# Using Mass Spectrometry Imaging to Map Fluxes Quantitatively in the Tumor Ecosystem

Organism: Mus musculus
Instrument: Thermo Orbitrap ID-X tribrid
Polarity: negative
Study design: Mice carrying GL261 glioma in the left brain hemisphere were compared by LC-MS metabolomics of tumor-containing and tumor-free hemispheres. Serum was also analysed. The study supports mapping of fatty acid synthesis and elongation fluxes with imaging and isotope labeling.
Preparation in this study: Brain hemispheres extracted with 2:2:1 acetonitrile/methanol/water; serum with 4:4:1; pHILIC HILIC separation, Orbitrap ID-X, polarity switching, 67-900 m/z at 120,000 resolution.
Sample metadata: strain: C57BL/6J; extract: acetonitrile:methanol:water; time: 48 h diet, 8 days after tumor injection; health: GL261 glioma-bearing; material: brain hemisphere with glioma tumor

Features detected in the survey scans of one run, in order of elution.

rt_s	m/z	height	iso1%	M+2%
337	363.097	3.4e3	-	-
337	162.982	3.4e3	-	-
337	184.082	2.8e3	-	-
337	386.112	2.4e3	-	-
337	470.061	2.4e3	-	-
337	157.014	2.0e3	-	-
339	367.052	2.4e4	17	6
339	96.977	1.6e4	-	-
339	385.063	1.6e4	17	-
339	197.007	1.2e4	15	-
339	102.056	7.3e3	-	-
339	92.022	7.3e3	-	-
339	98.025	6.1e3	-	-
339	134.047	4.9e3	-	-
339	121.041	3.6e3	-	-
339	116.072	3.2e3	-	-
339	175.081	3.1e3	-	-
339	434.952	3.0e3	-	-
339	391.083	2.9e3	-	-
339	571.052	2.4e3	-	-
339	257.007	2.4e3	-	-
339	186.088	2.0e3	-	-
341	112.986	1.8e4	-	-
341	356.976	7.0e3	-	-
341	194.906	6.6e3	-	-
341	244.041	4.3e3	-	-
341	189.040	2.3e3	-	-
341	253.093	2.1e3	-	-
341	395.021	2.0e3	-	-
341	82.030	2.0e3	-	-
343	89.024	1.8e4	-	-
343	92.034	1.4e4	-	-
343	356.976	9.2e3	-	-
343	78.967	4.2e3	-	-
343	274.950	3.7e3	-	-
343	148.040	3.4e3	-	-
343	173.093	2.5e3	-	-
343	255.229	2.2e3	-	-
344	181.072	7.1e3	-	-
344	582.114	2.9e3	42	-
344	173.957	2.5e3	-	-
344	352.961	2.1e3	-	-
344	355.979	1.9e3	-	-
344	265.078	1.9e3	-	-
344	263.071	1.8e3	-	-
344	574.088	1.7e3	-	-
346	254.016	3.2e4	8	-
346	194.905	2.5e4	-	-
346	572.081	9.0e3	-	-
346	577.098	8.9e3	24	22
346	134.047	6.9e3	-	-
346	100.986	6.2e3	-	-
346	198.954	4.2e3	-	-
346	93.019	4.2e3	-	-
346	96.985	4.0e3	-	-
346	330.980	3.5e3	-	-
346	96.970	3.2e3	-	-
346	236.005	3.2e3	-	-
346	80.975	2.6e3	-	-
346	234.923	2.3e3	-	-
346	576.093	2.0e3	-	-
346	260.036	2.0e3	-	-
346	160.949	1.8e3	-	-
348	128.035	1.3e4	-	-
348	90.028	9.9e3	-	-
348	91.031	9.9e3	-	-
348	155.947	7.6e3	-	-
348	310.902	6.8e3	-	-
348	159.030	6.8e3	-	-
348	195.051	6.6e3	21	19
348	117.929	5.8e3	-	-
348	135.048	4.9e3	-	-
348	267.072	4.6e3	-	-
348	157.014	3.8e3	-	-
348	234.933	3.4e3	-	-
348	192.023	3.2e3	-	-
348	144.975	3.2e3	-	-
348	121.029	3.1e3	-	-
348	134.973	2.9e3	-	-
348	188.939	1.9e3	-	-
348	210.034	1.8e3	-	-
350	235.954	3.2e4	-	-
350	232.925	2.0e4	-	-
350	126.905	2.0e4	-	-
350	96.977	1.9e4	-	-
350	75.962	1.4e4	-	-
350	99.926	1.4e4	-	-
350	194.940	1.3e4	-	-
350	173.958	9.8e3	-	-
350	116.927	9.7e3	-	-
350	336.898	7.6e3	24	-
350	292.892	6.7e3	-	-
350	134.045	5.9e3	-	-
350	156.944	5.6e3	-	-
350	176.929	5.1e3	-	-
350	276.932	5.1e3	-	-
350	247.104	4.7e3	-	-
350	313.931	4.2e3	-	-
350	136.052	3.9e3	-	-
350	75.009	3.8e3	-	-
350	414.876	3.5e3	-	-
350	364.985	3.2e3	-	-
350	474.844	2.9e3	24	-
350	200.068	2.8e3	-	-
350	382.996	2.6e3	-	-
350	236.953	2.6e3	-	-
350	233.924	2.5e3	-	-
350	168.050	2.4e3	-	-
350	396.865	2.1e3	-	-
350	358.881	1.8e3	-	-
352	78.958	1.5e4	-	-
352	272.883	8.9e3	-	-
352	383.114	8.4e3	-	-
352	79.957	4.7e3	-	-
352	132.038	4.7e3	-	-
352	133.042	4.3e3	-	-
352	388.131	3.8e3	-	-
352	310.100	3.5e3	-	-
352	192.911	2.9e3	-	-
352	154.062	2.8e3	-	-
352	170.997	2.7e3	-	-
352	105.038	2.2e3	-	-
352	209.027	2.1e3	-	-
352	199.025	1.9e3	-	-
354	297.973	2.6e4	-	-
354	201.071	1.5e4	-	-
354	266.940	9.5e3	-	-
354	195.906	7.9e3	-	-
354	117.929	5.4e3	-	-
354	94.979	5.3e3	-	-
354	131.035	4.8e3	-	-
354	146.046	3.6e3	-	-
354	292.016	3.1e3	-	-
354	335.095	3.1e3	-	-
354	198.061	3.0e3	-	-
354	134.036	2.8e3	-	-
354	231.099	2.1e3	-	-
354	217.035	2.1e3	-	-
354	199.064	1.9e3	-	-
354	299.969	1.9e3	-	-
354	188.056	1.9e3	-	-
356	271.004	2.9e4	-	-
356	188.962	7.0e3	-	-
356	135.030	6.7e3	-	-
356	111.009	4.0e3	-	-
356	143.916	2.6e3	-	-
358	80.965	6.0e3	-	-
360	196.895	1.0e4	-	-
361	210.911	7.4e3	-	-
361	222.978	6.5e3	-	-
361	164.000	5.9e3	-	-
361	123.994	3.2e3	-	-
363	624.069	3.5e4	13	17
363	351.066	2.7e4	-	-
363	125.004	2.3e4	-	-
363	749.084	1.7e4	-	-
363	721.102	1.6e4	32	33
363	474.082	1.6e4	-	-
363	351.062	1.1e4	-	-
363	486.032	8.8e3	-	-
363	79.955	8.8e3	-	-
363	458.050	8.0e3	-	-
363	124.015	7.3e3	-	-
363	204.079	7.1e3	-	-
363	124.000	6.8e3	-	-
363	124.040	6.4e3	-	-
363	124.001	6.2e3	-	-
363	74.025	6.0e3	-	-
363	463.067	5.6e3	-	-
363	149.986	5.4e3	-	-
363	123.973	5.4e3	-	-
363	611.040	5.3e3	-	-
363	124.016	4.5e3	-	-
363	736.063	4.1e3	-	-
363	361.014	3.4e3	-	-
363	284.269	3.2e3	-	-
363	123.595	2.5e3	-	-
363	123.976	2.2e3	-	-
365	106.981	3.3e4	-	-
365	596.087	2.3e4	-	-
365	475.085	1.9e4	-	-
365	355.086	1.8e4	34	-
365	171.005	1.7e4	-	-
365	174.016	1.6e4	-	-
365	236.000	1.5e4	-	-
365	472.072	1.5e4	-	-
365	88.040	1.3e4	-	-
365	726.120	1.1e4	28	-
365	479.096	9.9e3	43	-
365	134.047	9.5e3	-	-
365	500.053	8.0e3	-	-
365	81.962	7.4e3	-	-
365	846.119	6.8e3	-	-
365	93.973	5.3e3	-	-
365	74.991	4.8e3	-	-
365	86.514	2.7e3	-	-
367	125.005	2.4e4	-	-
367	124.003	1.8e4	-	-
367	79.956	1.7e4	-	-
367	166.054	1.1e4	-	-
367	506.127	9.5e3	-	-
367	601.103	8.6e3	-	-
367	631.141	7.0e3	-	-
367	167.997	7.0e3	-	-
367	346.043	6.9e3	-	-
367	207.990	2.5e3	-	-
368	165.059	3.1e4	-	-
368	161.045	1.1e4	-	-
368	130.051	9.9e3	-	-
368	509.135	5.2e3	-	-
368	319.127	4.6e3	-	-
368	125.001	4.4e3	-	-
368	124.020	3.3e3	-	-
370	436.109	3.4e4	42	26
370	200.032	3.4e4	-	-
370	163.052	2.9e4	-	-
370	669.136	1.9e4	-	-
370	431.092	1.7e4	36	-
370	242.080	1.5e4	-	-
370	302.101	1.3e4	-	-
370	245.090	1.3e4	-	-
370	305.111	1.3e4	-	-
370	152.996	1.3e4	-	-
370	162.049	8.5e3	-	-
370	96.970	7.9e3	-	-
370	166.062	7.4e3	-	-
370	331.555	6.5e3	32	-
370	181.027	5.8e3	-	-
370	229.059	5.6e3	-	-
370	226.049	5.3e3	-	-
370	316.117	4.8e3	-	-
370	184.037	3.5e3	-	-
370	177.040	3.1e3	-	-
372	167.066	2.6e4	-	-
372	386.146	2.4e4	-	-
372	435.105	2.3e4	-	-
372	434.101	1.8e4	-	-
372	664.120	1.7e4	-	-
372	255.077	1.5e4	-	-
372	129.019	1.2e4	-	-
372	145.014	1.1e4	-	-
372	433.098	1.0e4	-	-
372	164.055	9.6e3	-	-
372	334.063	7.2e3	-	-
372	228.081	3.1e3	-	-
374	155.043	3.4e4	-	-
374	146.045	2.3e4	-	-
374	91.021	2.3e4	-	-
374	89.043	1.8e4	-	-
374	283.114	1.5e4	-	-
374	307.075	1.5e4	-	-
374	309.079	1.2e4	-	-
374	226.094	7.2e3	-	-
374	209.030	6.3e3	-	-
374	223.084	6.2e3	-	-
374	225.091	5.1e3	-	-
374	97.028	4.7e3	-	-
374	107.934	4.2e3	-	-
374	253.217	3.6e3	-	-
374	77.523	3.3e3	-	-
374	292.080	3.2e3	-	-
374	133.014	3.2e3	-	-
374	101.061	2.9e3	-	-
374	129.055	2.2e3	-	-
375	154.541	2.5e4	-	-
375	173.496	2.4e4	-	-
375	152.534	2.1e4	34	-
375	154.039	2.0e4	-	-
375	155.545	1.9e4	-	-
375	573.232	1.9e4	-	-
375	314.093	1.7e4	-	-
375	123.902	1.7e4	-	-
375	277.106	1.3e4	-	-
375	276.102	1.0e4	-	-
375	572.229	9.8e3	-	-
375	272.089	8.8e3	-	-
375	275.099	8.4e3	-	-
375	74.991	8.2e3	-	-
375	90.045	7.8e3	-	-
375	571.225	7.6e3	-	-
375	152.044	7.4e3	-	-
375	133.072	7.2e3	-	-
375	568.216	6.5e3	-	-
375	570.221	6.1e3	-	-
375	125.900	5.8e3	-	-
375	278.109	5.6e3	-	-
375	575.238	5.5e3	-	-
375	121.041	5.5e3	-	-
375	316.110	5.3e3	-	-
375	622.191	5.3e3	-	-
375	74.025	5.3e3	-	-
375	274.096	4.4e3	-	-
375	77.773	4.0e3	-	-
375	618.178	3.0e3	-	-
375	76.519	2.5e3	-	-
375	162.982	2.2e3	-	-
375	171.139	2.1e3	-	-
377	130.042	3.3e4	-	-
377	662.102	2.5e4	33	-
377	667.120	2.4e4	49	24
377	103.004	2.4e4	-	-
377	128.035	2.2e4	-	-
377	181.045	2.0e4	-	-
377	413.202	1.9e4	-	-
377	180.041	1.6e4	-	-
377	190.063	1.5e4	-	-
377	310.079	1.5e4	-	-
377	179.038	1.4e4	-	-
377	412.198	1.3e4	-	-
377	129.038	1.2e4	-	-
377	153.538	1.2e4	-	-
377	104.043	1.1e4	-	-
377	672.138	1.0e4	-	-
377	156.046	1.0e4	-	-
377	411.195	9.4e3	-	-
377	88.043	9.2e3	-	-
377	664.110	9.1e3	-	-
377	793.174	9.0e3	-	-
377	75.962	8.8e3	-	-
377	178.035	8.1e3	-	-
377	798.191	7.6e3	-	-
377	83.025	7.6e3	-	-
377	623.193	6.8e3	-	-
377	408.165	6.1e3	-	-
377	671.134	5.9e3	-	-
377	666.119	5.3e3	-	-
377	670.134	4.9e3	-	-
377	545.072	3.9e3	-	-
377	121.029	3.7e3	-	-
377	620.183	3.6e3	-	-
377	333.075	3.4e3	-	-
377	279.112	3.4e3	-	-
377	619.181	3.2e3	-	-
377	304.114	3.1e3	-	-
377	71.014	3.0e3	-	-
377	96.009	2.2e3	-	-
379	171.038	6.7e3	-	-
379	665.114	6.3e3	-	-
379	814.175	6.2e3	-	-
379	131.026	4.0e3	-	-
379	813.171	3.7e3	-	-
379	177.031	3.2e3	-	-
380	192.070	3.6e4	-	-
380	191.066	2.4e4	-	-
380	103.059	2.0e4	-	-
380	323.108	8.9e3	-	-
380	173.044	8.3e3	-	-
380	150.056	6.4e3	-	-
380	150.053	6.3e3	-	-
380	132.029	6.3e3	-	-
380	188.056	4.9e3	-	-
382	149.074	2.5e4	-	-
382	128.035	1.8e4	-	-
382	152.059	8.7e3	-	-
382	322.104	8.0e3	-	-
382	324.110	7.1e3	-	-
382	172.041	6.9e3	-	-
382	149.051	5.5e3	-	-
382	189.040	5.5e3	-	-
382	321.100	4.1e3	-	-
382	325.114	3.6e3	-	-
384	145.062	2.0e4	-	-
384	131.044	1.0e4	-	-
384	171.038	4.9e3	-	-
384	129.057	4.7e3	-	-
384	194.906	2.5e3	-	-
384	100.986	2.5e3	-	-
385	149.061	6.7e3	-	-
385	151.069	6.0e3	-	-
385	150.066	3.8e3	-	-
385	351.073	2.7e3	-	-
387	96.969	1.3e4	-	-
387	152.046	1.0e4	-	-
389	129.058	2.9e4	-	-
391	127.051	1.1e4	-	-
392	174.049	2.5e4	-	-
392	378.094	2.4e4	-	-
392	101.024	2.1e4	-	-
392	312.097	2.1e4	-	-
392	115.050	1.7e4	-	-
392	161.046	1.6e4	-	-
392	156.946	1.5e4	-	-
392	293.176	1.4e4	-	-
392	128.055	1.4e4	-	-
392	75.962	1.4e4	-	-
392	154.947	1.4e4	-	-
392	78.967	1.1e4	-	-
392	74.991	1.1e4	-	-
392	115.023	1.0e4	-	-
392	307.080	9.9e3	-	-
392	92.022	9.6e3	-	-
392	91.031	9.0e3	-	-
392	125.900	7.9e3	-	-
392	202.079	4.1e3	-	-
394	119.017	3.7e4	-	-
394	283.264	3.5e4	21	-
394	162.050	3.5e4	-	-
394	117.057	3.3e4	-	-
394	160.044	2.6e4	-	-
394	116.026	2.6e4	-	-
